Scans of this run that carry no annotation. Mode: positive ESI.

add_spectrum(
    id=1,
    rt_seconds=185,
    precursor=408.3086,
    x=np.array([149.024, 167.035, 220.172, 221.171, 250.177, 261.143, 266.168, 279.154, 279.166, 373.300, 391.281, 391.337, 406.291, 408.305]),
    I=np.array([0.954, 0.314, 0.093, 0.260, 0.725, 0.130, 0.124, 0.131, 0.090, 0.121, 1.000, 0.151, 0.144, 0.923])
)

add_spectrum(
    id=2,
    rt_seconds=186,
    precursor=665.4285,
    x=np.array([291.238, 302.134, 320.947, 367.290, 593.853, 647.477, 656.915]),
    I=np.array([0.033, 0.067, 0.052, 0.037, 0.071, 0.098, 1.000])
)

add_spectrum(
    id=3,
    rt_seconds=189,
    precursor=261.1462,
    x=np.array([98.975, 99.982, 140.002, 141.000, 148.110, 158.998, 159.030, 159.996, 160.003, 160.041, 161.108, 244.115]),
    I=np.array([1.000, 0.284, 0.793, 0.169, 0.231, 0.358, 0.299, 0.359, 0.120, 0.180, 0.180, 0.148])
)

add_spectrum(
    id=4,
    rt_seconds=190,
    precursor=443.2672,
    x=np.array([309.209, 323.225, 383.251, 425.252, 425.375, 443.266]),
    I=np.array([0.813, 0.194, 0.140, 0.029, 0.035, 1.000])
)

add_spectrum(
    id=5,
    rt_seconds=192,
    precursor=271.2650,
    x=np.array([57.070, 67.057, 85.104, 102.087, 121.106, 133.097, 173.129, 184.109, 215.151, 229.161, 235.196, 253.213, 254.174]),
    I=np.array([0.315, 0.140, 0.211, 0.231, 0.189, 0.198, 0.150, 0.310, 0.251, 0.173, 0.263, 1.000, 0.091])
)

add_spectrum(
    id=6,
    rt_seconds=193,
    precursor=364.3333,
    x=np.array([57.073, 149.023, 150.027, 247.127, 248.133, 253.251, 254.259, 255.259, 323.222, 327.293, 328.293, 329.295, 347.306, 364.333]),
    I=np.array([0.133, 0.372, 0.187, 0.077, 0.127, 0.066, 0.065, 0.151, 0.223, 0.094, 0.082, 1.000, 0.925, 0.237])
)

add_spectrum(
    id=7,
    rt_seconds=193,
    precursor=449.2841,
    x=np.array([59.063, 104.992, 315.225, 367.279, 389.257, 449.289]),
    I=np.array([0.291, 0.108, 0.115, 1.000, 0.263, 0.488])
)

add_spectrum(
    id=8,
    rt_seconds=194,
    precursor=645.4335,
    x=np.array([301.139, 367.282, 645.435]),
    I=np.array([1.000, 0.136, 0.299])
)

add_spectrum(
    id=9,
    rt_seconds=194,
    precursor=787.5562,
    x=np.array([309.209, 383.246, 401.257, 443.263, 635.491, 653.500, 695.507, 727.539, 787.557]),
    I=np.array([0.155, 0.032, 0.056, 0.790, 0.112, 0.056, 0.044, 0.310, 1.000])
)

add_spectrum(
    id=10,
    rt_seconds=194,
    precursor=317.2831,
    x=np.array([107.050, 135.080, 163.110, 256.961, 317.283]),
    I=np.array([0.190, 0.238, 1.000, 0.051, 0.165])
)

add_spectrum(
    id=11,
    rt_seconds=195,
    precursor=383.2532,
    x=np.array([81.073, 157.096, 247.239, 301.140, 309.216, 323.224, 323.286, 324.233, 341.245, 366.336, 366.380, 383.255]),
    I=np.array([0.031, 0.040, 0.039, 0.667, 0.078, 0.701, 0.048, 0.045, 0.050, 0.027, 0.021, 1.000])
)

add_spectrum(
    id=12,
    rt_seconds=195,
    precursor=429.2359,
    x=np.array([59.068, 88.111, 295.189, 362.309, 380.339, 383.317, 412.169, 412.257, 412.359]),
    I=np.array([0.331, 0.116, 0.317, 0.234, 0.720, 0.362, 0.750, 1.000, 0.250])
)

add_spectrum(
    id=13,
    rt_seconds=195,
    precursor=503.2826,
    x=np.array([309.208, 323.225, 383.244, 443.211, 443.268, 444.268]),
    I=np.array([0.376, 0.345, 0.233, 0.040, 1.000, 0.062])
)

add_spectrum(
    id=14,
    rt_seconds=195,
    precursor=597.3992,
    x=np.array([219.174, 580.352, 597.406]),
    I=np.array([1.000, 0.053, 0.600])
)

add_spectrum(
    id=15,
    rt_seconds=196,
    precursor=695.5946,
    x=np.array([270.330, 350.301, 351.305, 580.508, 580.541, 580.559, 635.487, 677.471, 695.596]),
    I=np.array([0.039, 0.100, 1.000, 0.086, 0.138, 0.064, 0.045, 0.046, 0.376])
)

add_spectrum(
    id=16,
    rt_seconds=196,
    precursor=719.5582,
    x=np.array([413.252, 413.277, 604.523, 675.496, 684.468, 719.559]),
    I=np.array([0.038, 0.087, 0.073, 0.033, 0.045, 1.000])
)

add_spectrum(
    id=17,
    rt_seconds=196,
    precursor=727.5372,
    x=np.array([301.147, 309.212, 323.225, 382.861, 383.247, 443.261, 667.518, 727.539]),
    I=np.array([0.038, 0.136, 0.049, 0.032, 0.056, 0.176, 1.000, 0.178])
)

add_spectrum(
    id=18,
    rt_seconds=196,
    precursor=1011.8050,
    x=np.array([309.214, 667.519, 727.543, 1011.812]),
    I=np.array([0.136, 1.000, 0.056, 0.519])
)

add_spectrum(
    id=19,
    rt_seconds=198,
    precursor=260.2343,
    x=np.array([98.976, 132.078, 133.088, 140.001, 146.098, 158.997, 159.032, 200.024, 200.057, 219.055, 219.090, 260.237]),
    I=np.array([0.878, 0.034, 0.066, 0.325, 0.036, 0.350, 0.228, 0.085, 0.139, 0.069, 0.047, 1.000])
)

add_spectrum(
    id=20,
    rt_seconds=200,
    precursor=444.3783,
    x=np.array([59.063, 132.143, 149.133, 185.118, 300.324, 310.213, 323.206, 324.229, 377.342, 384.244, 409.327, 427.330, 427.371, 444.379]),
    I=np.array([0.294, 0.011, 0.009, 0.017, 0.018, 0.083, 0.009, 0.016, 0.010, 0.024, 0.013, 0.010, 0.021, 1.000])
)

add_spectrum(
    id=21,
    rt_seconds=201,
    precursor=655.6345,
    x=np.array([270.315, 377.123, 377.308, 377.338, 582.291, 638.299, 638.339, 655.635]),
    I=np.array([1.000, 0.038, 0.054, 0.056, 0.085, 0.280, 0.623, 0.607])
)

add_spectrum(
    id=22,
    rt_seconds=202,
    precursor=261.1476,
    x=np.array([98.976, 99.976, 109.103, 139.001, 139.993, 158.999, 159.029, 160.004, 160.039, 201.076, 244.116]),
    I=np.array([1.000, 0.112, 0.078, 0.088, 0.177, 0.047, 0.283, 0.047, 0.284, 0.212, 0.176])
)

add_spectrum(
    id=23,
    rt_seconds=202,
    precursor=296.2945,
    x=np.array([121.028, 149.023, 205.084, 279.157, 296.293]),
    I=np.array([0.033, 1.000, 0.179, 0.189, 0.281])
)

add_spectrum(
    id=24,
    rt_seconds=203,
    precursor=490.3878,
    x=np.array([100.113, 217.109, 270.320, 313.274, 455.339, 473.310, 473.369]),
    I=np.array([0.447, 0.073, 0.065, 0.295, 1.000, 0.086, 0.065])
)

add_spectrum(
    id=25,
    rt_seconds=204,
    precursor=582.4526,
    x=np.array([149.022, 270.314, 303.151, 397.362, 477.343, 565.478]),
    I=np.array([0.043, 1.000, 0.062, 0.181, 0.062, 0.185])
)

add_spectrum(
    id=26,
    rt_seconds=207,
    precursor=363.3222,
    x=np.array([57.072, 99.121, 127.072, 139.079, 149.023, 209.151, 242.945, 247.134, 251.048, 251.197, 321.184, 328.290, 346.302, 363.319]),
    I=np.array([0.015, 0.012, 0.012, 0.012, 0.104, 0.066, 0.010, 0.031, 0.021, 0.233, 0.009, 0.026, 0.025, 1.000])
)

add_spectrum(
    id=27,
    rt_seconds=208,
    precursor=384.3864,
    x=np.array([59.062, 69.077, 88.111, 111.118, 123.116, 149.131, 151.145, 158.103, 288.935, 301.150, 302.143, 324.228, 366.373, 367.364]),
    I=np.array([0.099, 0.084, 0.076, 0.086, 0.158, 0.074, 0.219, 0.068, 0.115, 0.188, 0.529, 0.195, 0.794, 1.000])
)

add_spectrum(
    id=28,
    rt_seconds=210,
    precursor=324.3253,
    x=np.array([83.073, 100.077, 149.023, 205.086, 223.115, 242.253, 264.268, 279.088, 279.157, 289.168, 294.275, 306.284, 306.311, 324.325]),
    I=np.array([0.010, 0.022, 0.097, 0.058, 0.010, 0.014, 0.026, 0.011, 0.100, 0.014, 0.012, 0.009, 0.010, 1.000])
)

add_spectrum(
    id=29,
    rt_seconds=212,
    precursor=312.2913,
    x=np.array([57.073, 226.251, 252.271, 256.271, 267.268, 270.278, 294.312, 295.206, 312.289]),
    I=np.array([0.054, 0.408, 0.053, 0.076, 0.066, 0.242, 0.024, 0.048, 1.000])
)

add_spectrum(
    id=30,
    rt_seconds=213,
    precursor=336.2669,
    x=np.array([149.020, 151.100, 258.049, 301.141, 318.322, 319.277, 336.267]),
    I=np.array([0.037, 0.011, 0.028, 0.015, 0.015, 0.039, 1.000])
)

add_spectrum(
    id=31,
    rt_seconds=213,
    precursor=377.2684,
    x=np.array([57.074, 71.090, 99.123, 149.021, 217.053, 256.961, 261.038, 261.145, 268.283, 279.149, 317.018, 342.309, 360.314, 377.269]),
    I=np.array([0.142, 0.142, 0.098, 0.566, 0.079, 0.427, 0.116, 0.229, 0.117, 0.075, 0.247, 0.157, 0.362, 1.000])
)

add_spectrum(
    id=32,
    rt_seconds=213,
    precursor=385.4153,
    x=np.array([88.113, 298.309, 385.416]),
    I=np.array([1.000, 0.173, 0.513])
)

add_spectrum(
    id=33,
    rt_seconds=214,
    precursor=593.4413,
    x=np.array([296.330, 298.305, 298.316, 584.927, 593.440]),
    I=np.array([1.000, 0.122, 0.063, 0.135, 0.662])
)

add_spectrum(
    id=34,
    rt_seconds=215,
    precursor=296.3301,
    x=np.array([121.028, 149.023, 205.085, 279.158, 296.331]),
    I=np.array([0.027, 0.875, 0.151, 0.166, 1.000])
)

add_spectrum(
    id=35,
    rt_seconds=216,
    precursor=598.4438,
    x=np.array([298.312, 299.313, 300.316, 301.140, 301.319, 320.291, 598.443]),
    I=np.array([0.117, 0.268, 0.246, 1.000, 0.082, 0.071, 0.271])
)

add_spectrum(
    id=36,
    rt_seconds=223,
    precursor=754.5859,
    x=np.array([297.333, 298.310, 298.345, 401.223, 457.285]),
    I=np.array([0.036, 0.737, 1.000, 0.445, 0.899])
)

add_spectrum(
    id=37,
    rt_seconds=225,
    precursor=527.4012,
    x=np.array([71.062, 89.061, 133.086, 177.115, 221.138, 265.164, 384.229, 384.244, 392.745, 510.384, 518.891, 520.326, 525.740, 527.401]),
    I=np.array([0.052, 0.028, 0.065, 0.034, 0.037, 0.031, 0.030, 0.023, 0.029, 0.037, 0.448, 0.020, 0.030, 1.000])
)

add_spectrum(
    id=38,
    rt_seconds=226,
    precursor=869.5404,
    x=np.array([413.262, 479.267, 869.541]),
    I=np.array([0.155, 1.000, 0.831])
)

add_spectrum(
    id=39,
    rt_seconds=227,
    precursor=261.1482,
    x=np.array([98.975, 99.977, 140.002, 141.009, 158.996, 159.038, 159.999, 160.041, 163.110, 201.019]),
    I=np.array([1.000, 0.281, 0.250, 0.418, 0.577, 0.488, 0.445, 0.489, 0.090, 0.798])
)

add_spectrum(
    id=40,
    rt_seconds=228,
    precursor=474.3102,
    x=np.array([289.101, 345.161, 401.223, 457.286, 474.312]),
    I=np.array([0.046, 0.152, 0.624, 1.000, 0.158])
)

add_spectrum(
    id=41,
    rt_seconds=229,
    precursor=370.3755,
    x=np.array([58.073, 59.064, 312.316, 312.337, 314.307, 324.323, 325.327, 325.349, 352.361, 352.394, 353.262, 353.339, 353.360, 370.372]),
    I=np.array([0.032, 0.163, 0.044, 0.054, 0.226, 0.032, 0.061, 0.022, 0.278, 0.326, 0.020, 0.163, 0.053, 1.000])
)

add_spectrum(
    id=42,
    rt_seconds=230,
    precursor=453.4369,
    x=np.array([59.062, 88.111, 109.102, 413.271, 436.366]),
    I=np.array([0.813, 0.154, 0.057, 1.000, 0.114])
)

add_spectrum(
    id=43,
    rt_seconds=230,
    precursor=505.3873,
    x=np.array([59.062, 71.088, 89.062, 115.086, 133.085, 143.122, 150.027, 167.032, 325.031, 362.219, 470.368, 487.391, 496.877, 505.388]),
    I=np.array([0.049, 0.038, 0.072, 0.049, 0.067, 0.044, 0.045, 0.059, 0.033, 0.038, 0.099, 0.141, 0.372, 1.000])
)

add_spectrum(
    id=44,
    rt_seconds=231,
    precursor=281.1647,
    x=np.array([121.030, 123.035, 149.023, 150.026, 151.028, 205.084, 206.093, 207.092, 281.168]),
    I=np.array([0.030, 0.047, 0.505, 0.843, 1.000, 0.038, 0.060, 0.168, 0.231])
)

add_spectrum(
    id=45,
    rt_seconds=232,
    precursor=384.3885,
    x=np.array([59.061, 111.122, 174.137, 191.143, 256.263, 271.201, 301.145, 302.145, 326.337, 349.344, 366.330, 366.366, 367.351, 367.386]),
    I=np.array([0.411, 0.064, 0.081, 0.085, 0.114, 0.101, 0.106, 1.000, 0.397, 0.229, 0.390, 0.722, 0.947, 0.117])
)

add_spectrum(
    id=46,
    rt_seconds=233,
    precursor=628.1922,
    x=np.array([207.034, 223.064, 266.997, 281.052, 297.078, 341.018, 355.069, 371.099, 389.106, 429.094, 445.118, 577.128, 611.183, 628.194]),
    I=np.array([0.056, 0.234, 0.184, 0.151, 0.056, 0.123, 0.814, 1.000, 0.052, 0.154, 0.284, 0.037, 0.091, 0.835])
)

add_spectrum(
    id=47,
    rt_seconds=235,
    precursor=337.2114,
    x=np.array([59.063, 337.212]),
    I=np.array([1.000, 0.655])
)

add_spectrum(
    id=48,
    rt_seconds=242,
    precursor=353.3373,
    x=np.array([74.099, 75.106, 109.105, 191.185, 251.259, 265.170, 312.324, 317.330, 319.308, 336.336, 353.338]),
    I=np.array([0.489, 0.094, 0.188, 0.199, 0.228, 0.234, 0.445, 0.256, 0.386, 0.891, 1.000])
)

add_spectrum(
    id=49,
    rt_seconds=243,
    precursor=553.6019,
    x=np.array([284.332, 285.332, 285.351, 536.474]),
    I=np.array([1.000, 0.072, 0.035, 0.060])
)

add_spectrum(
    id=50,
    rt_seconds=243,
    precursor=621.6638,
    x=np.array([284.330, 338.340, 621.667]),
    I=np.array([1.000, 0.148, 0.173])
)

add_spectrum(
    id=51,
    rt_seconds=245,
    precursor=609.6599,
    x=np.array([284.331, 326.341, 609.662]),
    I=np.array([1.000, 0.320, 0.326])
)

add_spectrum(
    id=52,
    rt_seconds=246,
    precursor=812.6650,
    x=np.array([284.330, 627.532, 812.664]),
    I=np.array([0.620, 0.086, 1.000])
)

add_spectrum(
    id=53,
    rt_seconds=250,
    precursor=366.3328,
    x=np.array([88.114, 348.326, 366.335]),
    I=np.array([1.000, 0.100, 0.251])
)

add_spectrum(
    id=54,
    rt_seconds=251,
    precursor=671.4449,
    x=np.array([301.140, 393.295, 671.447]),
    I=np.array([0.112, 1.000, 0.242])
)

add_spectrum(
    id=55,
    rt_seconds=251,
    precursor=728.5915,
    x=np.array([284.335, 285.348, 338.340, 338.375, 338.385, 339.280, 391.286, 391.305, 393.299, 587.547, 623.484, 711.536, 711.565, 728.588]),
    I=np.array([0.132, 0.038, 0.183, 0.040, 0.013, 0.025, 0.041, 0.014, 0.014, 0.017, 0.017, 0.012, 0.069, 1.000])
)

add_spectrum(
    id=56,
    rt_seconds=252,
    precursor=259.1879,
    x=np.array([59.066, 98.974, 101.060, 111.039, 129.063, 158.012, 159.034, 199.035, 199.051, 218.025, 218.064, 241.187, 242.144, 242.182]),
    I=np.array([0.065, 0.498, 0.126, 0.077, 0.080, 1.000, 0.051, 0.054, 0.060, 0.060, 0.048, 0.050, 0.113, 0.097])
)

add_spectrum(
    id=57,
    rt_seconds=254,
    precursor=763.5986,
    x=np.array([284.334, 393.295, 413.266, 578.481, 606.552, 763.594]),
    I=np.array([0.051, 1.000, 0.050, 0.053, 0.057, 0.817])
)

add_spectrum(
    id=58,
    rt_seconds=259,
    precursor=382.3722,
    x=np.array([59.064, 102.128, 103.133, 110.062, 111.068, 322.313, 334.307, 346.309, 349.336, 350.311, 364.320, 364.359, 364.395, 365.341]),
    I=np.array([0.056, 0.087, 0.073, 0.049, 0.093, 0.379, 0.059, 0.264, 1.000, 0.050, 0.259, 0.071, 0.538, 0.181])
)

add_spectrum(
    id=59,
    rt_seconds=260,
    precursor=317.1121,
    x=np.array([128.955, 154.936, 197.088, 256.953, 256.968]),
    I=np.array([0.328, 0.288, 0.081, 0.450, 1.000])
)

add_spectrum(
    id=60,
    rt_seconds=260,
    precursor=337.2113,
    x=np.array([59.063, 279.095, 337.212]),
    I=np.array([1.000, 0.055, 0.666])
)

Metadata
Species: Mus musculus
Study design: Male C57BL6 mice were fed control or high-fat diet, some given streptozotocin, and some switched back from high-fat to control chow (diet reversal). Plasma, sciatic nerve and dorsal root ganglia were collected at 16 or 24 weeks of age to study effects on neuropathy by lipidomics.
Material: dorsal root ganglia
Time: 16 weeks of age
Treatment: control diet
Strain: C57BL/6
Project: Metabolomics Workbench ST000676 - GNPS - Effect of high fat diet and streptozotocin treatment on neuropathy
MassIVE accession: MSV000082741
